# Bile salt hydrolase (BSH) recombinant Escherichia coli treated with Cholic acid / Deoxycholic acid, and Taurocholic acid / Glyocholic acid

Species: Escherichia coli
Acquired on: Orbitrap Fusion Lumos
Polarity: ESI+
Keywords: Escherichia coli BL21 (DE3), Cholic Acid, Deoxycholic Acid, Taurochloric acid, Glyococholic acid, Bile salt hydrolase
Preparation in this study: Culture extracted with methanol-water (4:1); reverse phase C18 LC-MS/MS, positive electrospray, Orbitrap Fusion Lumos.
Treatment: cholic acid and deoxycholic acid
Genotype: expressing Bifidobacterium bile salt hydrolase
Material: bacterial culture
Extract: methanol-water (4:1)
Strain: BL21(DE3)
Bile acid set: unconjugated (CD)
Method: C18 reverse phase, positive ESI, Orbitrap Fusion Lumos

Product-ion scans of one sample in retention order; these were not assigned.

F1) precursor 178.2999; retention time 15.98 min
65.0201|104, 65.8968|103, 66.9728|104, 112.0810|106, 121.0885|161, 128.8499|91, 134.0963|1000, 149.1198|383
163.1357|233

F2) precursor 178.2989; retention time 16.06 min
57.9096|124, 109.9959|138, 115.1430|140, 121.0886|251, 134.0964|1000, 135.1042|154, 149.1199|650, 161.8227|149
163.1355|308

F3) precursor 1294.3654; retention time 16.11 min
121.1459|211, 128.8651|236, 134.8910|249, 135.1472|235, 162.1526|308, 219.8552|327, 252.9782|303, 284.6944|307
285.0088|348, 355.0703|1000, 359.0290|511, 379.1035|336, 407.8988|368, 408.1695|306, 429.0889|555, 557.8723|352
561.9622|357, 590.1453|336, 616.9142|335, 670.0241|342, 1193.3472|481

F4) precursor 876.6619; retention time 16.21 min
95.9491|172, 102.0300|195, 102.9615|184, 120.1082|216, 133.0856|342, 166.7979|347, 262.2973|351, 319.9809|326
327.3849|366, 360.0804|387, 475.0822|382, 531.1652|421, 694.7809|373, 859.6353|504, 876.6603|1000

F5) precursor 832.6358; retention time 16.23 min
89.0596|288, 99.0726|128, 103.9339|92, 109.0231|102, 113.9703|129, 140.8159|145, 143.0160|161, 171.8965|180
208.9118|198, 255.2469|165, 334.9802|187, 522.0729|229, 751.5426|198, 815.6053|233, 819.3835|197, 832.6360|1000

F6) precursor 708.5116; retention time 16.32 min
90.8685|163, 102.9020|140, 102.9375|139, 108.9572|131, 113.9619|136, 115.9249|132, 145.0172|144, 169.8419|148
220.0262|168, 297.1412|173, 327.0794|219, 383.1416|233, 397.3666|171, 439.2053|283, 495.2682|936, 496.9559|155
551.3313|785, 563.6884|156, 588.0262|168, 592.0005|162, 600.5992|158, 607.3948|427, 663.4564|1000

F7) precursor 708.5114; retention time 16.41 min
103.9844|58, 125.8934|63, 148.0619|98, 148.0668|137, 148.0720|129, 148.0773|211, 148.0828|209, 148.0884|165
148.0935|133, 148.0984|99, 211.2025|62, 266.8232|59, 309.1069|59, 327.0786|82, 328.0837|152, 372.7454|60
441.2109|80, 454.3148|58, 496.2719|380, 497.2754|390, 552.3352|206, 553.3385|389, 587.4523|62, 608.3976|122
609.4012|323, 664.4603|84, 665.4639|1000, 700.5046|57

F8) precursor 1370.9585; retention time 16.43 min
147.9931|65, 148.0602|98, 148.0664|122, 148.0714|215, 148.0769|276, 148.0827|324, 148.0883|222, 148.0935|158
148.0991|104, 148.1043|79, 160.0590|75, 178.8736|75, 183.1108|70, 259.9419|78, 324.0331|91, 327.0781|293
383.1410|345, 439.2039|147, 488.0083|89, 495.2664|335, 545.0510|86, 551.3287|318, 607.3907|288, 663.4534|1000
682.3867|79, 708.5108|554, 837.6177|103, 1050.5536|102

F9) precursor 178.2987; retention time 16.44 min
77.0226|85, 86.8926|95, 111.0094|94, 121.0885|203, 134.0963|1000, 144.8356|101, 145.9120|112, 149.1199|290
163.1356|202

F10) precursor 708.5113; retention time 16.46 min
251.0482|21, 327.0799|351, 383.1429|200, 439.2059|143, 495.2688|467, 551.3318|344, 607.3946|359, 663.4573|1000
708.5156|120

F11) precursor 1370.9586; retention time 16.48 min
130.8477|26, 176.8131|29, 190.9145|24, 217.0778|24, 218.9874|27, 235.9156|27, 291.2694|28, 304.6896|25
327.0779|180, 363.9140|31, 383.1403|82, 435.4223|30, 439.2033|90, 495.2658|245, 551.3286|268, 579.9190|38
607.3910|284, 663.4535|1000, 708.5112|587, 871.5004|29, 900.4722|37, 904.9120|32, 960.2833|28, 1073.3798|29

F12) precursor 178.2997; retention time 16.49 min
63.9291|124, 70.0623|136, 93.9762|137, 117.0875|146, 134.0963|1000, 135.1043|166, 137.1581|158, 148.0486|140
148.0577|171, 148.0632|249, 148.0682|383, 148.0733|417, 148.0786|737, 148.0840|648, 148.0891|372, 148.0945|410
148.0993|224, 148.1042|154, 149.1198|474, 163.1353|214

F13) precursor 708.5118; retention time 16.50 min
108.1071|26, 111.0696|29, 123.0665|28, 304.3627|28, 327.0783|88, 328.0815|152, 329.0845|65, 384.1443|42
395.6647|39, 436.2844|36, 440.2066|79, 441.2095|70, 448.2523|32, 453.7105|38, 495.2645|60, 496.2695|260
497.2727|370, 552.3318|141, 553.3344|267, 564.6965|33, 608.3950|96, 609.3978|409, 664.4566|111, 665.4601|1000
698.7381|37

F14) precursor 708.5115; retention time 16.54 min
251.0479|28, 327.0798|425, 383.1429|246, 439.2057|153, 495.2686|676, 551.3317|522, 607.3946|374, 663.4571|1000
708.5147|98

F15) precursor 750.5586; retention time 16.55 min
85.1024|137, 88.1119|829, 88.1136|125, 106.9900|157, 108.1075|164, 118.1144|157, 119.9219|163, 134.1438|181
148.0595|197, 148.0643|359, 148.0694|620, 148.0743|651, 148.0797|1000, 148.0851|879, 148.0899|594, 148.0950|450
148.1002|220, 154.0271|221, 184.7844|220, 245.8308|288, 274.7549|257, 282.7621|208, 322.2476|244, 351.8885|305
398.0880|284, 427.9933|295, 552.3866|269, 687.9171|269

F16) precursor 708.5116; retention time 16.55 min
85.1092|107, 101.9758|118, 105.0561|104, 156.1891|125, 243.0069|122, 245.1640|107, 283.2202|124, 324.0884|111
327.0786|135, 328.0829|250, 352.0331|105, 384.1463|132, 465.3664|129, 483.0404|103, 496.2723|303, 497.2752|421
552.3357|290, 553.3385|418, 603.2607|113, 608.3962|210, 609.4011|417, 642.9865|122, 664.4572|151, 665.4633|1000

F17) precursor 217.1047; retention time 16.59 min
65.0120|41, 74.0012|37, 76.9249|41, 78.0069|42, 79.0662|39, 97.8642|44, 142.0809|42, 148.0657|87
148.0708|126, 148.0762|193, 148.0819|216, 148.0876|116, 148.0929|103, 148.0983|60, 148.1035|45, 172.9503|42
194.8177|41, 217.1045|1000

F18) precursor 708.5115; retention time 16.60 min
85.9995|35, 86.0232|35, 104.0367|42, 113.1217|46, 126.8491|39, 146.9196|38, 175.1828|44, 267.0039|40
283.2304|42, 300.6964|42, 327.0797|684, 352.3887|43, 383.1430|314, 439.2050|118, 449.7878|40, 495.2684|655
551.3316|500, 553.6380|50, 577.3544|42, 607.3949|298, 663.4570|1000, 708.5145|121

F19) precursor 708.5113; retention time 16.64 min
97.0855|26, 106.1337|26, 110.9972|26, 141.1624|26, 236.8180|31, 327.0797|240, 333.7652|30, 338.2589|37
383.1428|110, 420.2909|38, 439.2064|99, 495.2682|412, 551.3317|345, 607.3943|314, 663.4571|1000, 708.5168|114

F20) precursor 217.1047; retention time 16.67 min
67.0529|42, 94.9634|47, 140.0343|51, 148.0142|54, 148.0484|48, 148.0582|60, 148.0634|87, 148.0683|141
148.0734|107, 148.0786|217, 148.0842|180, 148.0895|119, 148.0946|107, 148.0994|51, 148.1196|51, 173.1205|46
175.9733|52, 202.9643|46, 217.1046|1000

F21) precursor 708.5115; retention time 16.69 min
82.0957|52, 83.8679|62, 114.9934|63, 120.8744|54, 125.8680|51, 163.0843|57, 175.1598|54, 206.8756|61
238.2070|66, 277.7750|60, 292.3142|63, 311.9406|62, 323.8189|55, 327.0799|462, 383.1432|190, 439.2055|231
492.6702|62, 495.2688|885, 551.3315|698, 598.5237|61, 607.3943|464, 663.4571|1000, 708.5153|151

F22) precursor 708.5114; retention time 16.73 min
144.9364|46, 158.0986|43, 159.1150|43, 167.9164|44, 183.0692|47, 213.8431|49, 243.8912|71, 327.0796|232
383.1422|207, 424.4543|51, 439.2054|188, 495.2683|512, 539.1863|56, 551.3311|311, 607.3938|291, 611.6575|51
641.9930|54, 663.4566|1000, 708.5139|79

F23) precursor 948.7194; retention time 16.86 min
101.1147|70, 149.1272|107, 170.7926|108, 203.8374|116, 212.8420|125, 225.9837|120, 271.7439|116, 336.2277|137
372.9487|124, 390.0991|126, 554.3331|141, 607.7397|132, 610.3532|137, 688.0046|151, 759.3843|161, 769.7070|128
898.9918|158, 931.6951|162, 948.7189|1000

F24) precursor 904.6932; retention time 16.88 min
102.9833|33, 104.0042|30, 124.0683|45, 148.0538|42, 148.0591|56, 148.0641|88, 148.0697|91, 148.0747|144
148.0802|206, 148.0858|152, 148.0911|132, 148.0963|87, 148.1017|48, 177.1122|93, 177.9306|44, 192.1138|57
221.1381|58, 263.2674|59, 265.1311|66, 307.6811|52, 326.3784|60, 514.2739|55, 627.3765|76, 797.1675|66
887.6677|198, 904.6934|1000

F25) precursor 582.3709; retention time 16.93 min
108.0467|24, 148.0643|41, 148.0692|70, 148.0742|73, 148.0796|114, 148.0851|84, 148.0900|67, 148.0948|59
148.0999|38, 148.1294|31, 234.0844|29, 243.0257|25, 282.2791|50, 327.0779|303, 397.1564|99, 400.9805|28
467.2345|223, 537.3127|1000, 537.3445|44, 537.5351|35

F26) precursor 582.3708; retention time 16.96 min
84.0880|34, 148.0621|51, 148.0670|76, 148.0718|94, 148.0769|138, 148.0822|158, 148.0873|103, 148.0924|96
148.0974|64, 148.1024|52, 150.1389|33, 167.9941|33, 204.9068|33, 231.1833|41, 281.7326|40, 298.8687|35
327.0783|47, 328.0804|45, 369.0340|42, 398.1599|77, 446.4178|42, 447.1774|37, 467.2344|48, 468.2384|148
537.3139|59, 538.3165|1000

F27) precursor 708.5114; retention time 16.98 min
100.8709|86, 160.1564|88, 207.0192|85, 258.1917|92, 273.8634|104, 327.0665|91, 327.0798|390, 328.8881|89
383.1420|147, 439.2065|143, 495.2686|654, 551.3318|445, 601.3021|103, 607.3944|601, 622.6220|96, 651.3334|91
663.4569|1000, 675.6565|97, 691.2433|89, 708.5134|155

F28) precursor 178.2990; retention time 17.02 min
50.9493|137, 56.9111|170, 64.0370|181, 75.0926|180, 121.0883|257, 131.1024|174, 134.0963|1000, 139.0806|173
149.1197|863, 150.1269|184, 163.1355|189

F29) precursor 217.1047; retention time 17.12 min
71.9459|45, 79.8738|53, 83.8718|45, 148.0788|206, 148.1102|59, 157.1189|52, 166.8764|47, 217.1045|1000

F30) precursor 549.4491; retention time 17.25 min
121.0561|52, 138.9962|50, 148.0609|49, 148.0658|84, 148.0711|111, 148.0762|161, 148.0819|220, 148.0873|130
148.0925|110, 148.0976|47, 148.1031|70, 173.0701|47, 184.9681|43, 339.2841|43, 350.9009|45, 432.2622|44
549.4489|1000

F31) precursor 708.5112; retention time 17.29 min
133.9766|55, 223.8280|63, 259.2409|73, 260.1206|66, 263.2921|76, 281.0565|65, 302.9798|81, 327.0800|314
329.7461|65, 383.1418|148, 475.1867|75, 495.2690|294, 551.3323|204, 607.3576|74, 607.3941|282, 663.4572|1000
676.8762|69, 708.5157|103

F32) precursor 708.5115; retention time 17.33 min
101.8717|65, 253.9833|67, 327.0783|123, 338.1811|76, 439.2070|91, 476.0248|91, 495.2681|401, 551.3314|391
567.2762|83, 589.4779|77, 605.2711|75, 607.3943|290, 663.4569|1000, 683.0426|94, 691.4662|84, 708.5142|131

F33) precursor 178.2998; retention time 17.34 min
121.0885|134, 134.0962|1000, 135.1041|113, 145.8784|88, 149.1200|172, 163.1352|125

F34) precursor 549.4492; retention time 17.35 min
84.8877|25, 87.9546|26, 89.0499|22, 90.9367|25, 130.1015|23, 148.0576|28, 148.0631|44, 148.0681|55
148.0732|62, 148.0786|113, 148.0842|94, 148.0894|65, 148.0947|60, 148.0995|28, 148.1193|24, 205.2011|23
213.1836|30, 379.7123|30, 549.4490|1000

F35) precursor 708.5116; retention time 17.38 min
91.0136|94, 92.0655|94, 100.0610|95, 177.0429|97, 185.8444|99, 189.1419|91, 236.9220|126, 313.8211|111
327.0797|591, 332.7474|115, 383.1427|292, 439.2040|172, 482.3338|96, 495.2684|544, 500.9897|97, 528.5361|106
551.3315|503, 607.3948|384, 615.4693|113, 661.9482|101, 663.4568|1000

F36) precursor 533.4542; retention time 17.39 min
197.9324|40, 226.1690|44, 259.1705|39, 353.3341|36, 463.8603|37, 514.8954|40, 533.4540|1000

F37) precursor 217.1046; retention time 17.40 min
56.0124|37, 63.0958|40, 77.0429|47, 83.9417|38, 88.9646|37, 110.0401|41, 122.1624|38, 129.9705|41
148.0430|54, 148.0587|38, 148.0644|50, 148.0692|113, 148.0746|126, 148.0804|198, 148.0860|132, 148.0913|119
148.0965|71, 148.1023|51, 148.1126|58, 148.1176|42, 217.1046|1000

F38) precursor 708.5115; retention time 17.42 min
162.0656|77, 191.8723|77, 265.0504|84, 327.0793|186, 383.1434|91, 411.2374|106, 495.2687|697, 551.3318|365
607.3950|264, 640.4786|86, 648.8002|82, 663.4567|1000

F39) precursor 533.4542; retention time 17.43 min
168.2078|50, 186.9809|49, 201.8884|42, 237.2518|51, 385.9759|46, 533.4543|1000

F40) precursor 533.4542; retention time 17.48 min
91.0700|55, 161.9210|51, 187.1953|50, 336.9595|47, 341.2384|46, 386.8462|52, 507.5399|57, 533.4542|1000

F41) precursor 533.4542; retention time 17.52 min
83.9922|60, 94.9811|67, 100.9004|55, 176.1895|64, 181.8485|57, 287.2700|63, 369.7172|57, 533.4542|1000

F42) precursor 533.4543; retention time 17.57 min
79.9122|39, 114.0832|47, 119.8776|48, 159.9435|49, 210.8691|54, 291.9374|48, 365.8086|57, 439.0643|51
531.0037|61, 533.4542|1000

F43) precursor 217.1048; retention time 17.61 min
147.8528|53, 148.0491|52, 148.0813|247, 182.9310|51, 194.9209|55, 209.8502|56, 217.1046|1000

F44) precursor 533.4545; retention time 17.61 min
82.9106|60, 92.0521|49, 96.0444|60, 97.0875|59, 102.0871|61, 110.0694|50, 164.9914|53, 227.1310|60
271.9063|60, 287.0053|56, 344.2940|59, 398.9284|69, 533.4540|1000

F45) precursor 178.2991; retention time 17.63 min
106.8824|145, 121.0884|134, 134.0963|1000, 149.1198|459, 163.1353|196

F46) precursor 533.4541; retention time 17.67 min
84.8692|59, 118.9127|53, 148.0609|82, 148.0659|135, 148.0712|152, 148.0764|237, 148.0819|261, 148.0875|166
148.0926|156, 148.0978|80, 151.0003|59, 266.9010|60, 280.8113|66, 376.9648|63, 533.4540|1000

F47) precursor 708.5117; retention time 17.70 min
119.1329|124, 133.0266|125, 189.9717|117, 240.7292|133, 327.0799|523, 383.1428|439, 439.2043|233, 495.2682|688
551.3315|523, 560.7290|152, 607.3958|369, 663.4565|1000

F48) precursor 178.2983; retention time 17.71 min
82.1049|115, 108.0865|126, 115.9761|106, 134.0963|1000, 149.1198|313

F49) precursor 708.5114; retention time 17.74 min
132.0835|56, 162.0231|65, 177.8167|55, 207.2036|59, 218.9459|71, 327.0668|62, 327.0798|245, 383.1430|158
383.4288|66, 421.3938|66, 439.2063|98, 495.2686|457, 551.3318|338, 607.3945|349, 620.5084|61, 663.4572|1000
699.4240|60, 708.5129|142

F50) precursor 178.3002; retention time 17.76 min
86.0495|150, 112.0812|160, 116.0795|183, 121.0886|157, 125.9139|164, 129.8549|162, 134.0963|1000, 149.1198|618
163.1355|185, 171.0320|171

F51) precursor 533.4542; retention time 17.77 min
89.0456|68, 92.1281|60, 117.0608|70, 148.0518|78, 148.0563|88, 148.0617|73, 148.0670|161, 148.0724|181
148.0777|294, 148.0836|242, 148.0891|144, 148.0944|126, 148.0996|70, 154.9583|64, 191.8922|61, 196.9103|65
210.8128|62, 212.7905|62, 506.8275|69, 525.7729|65, 533.4540|1000
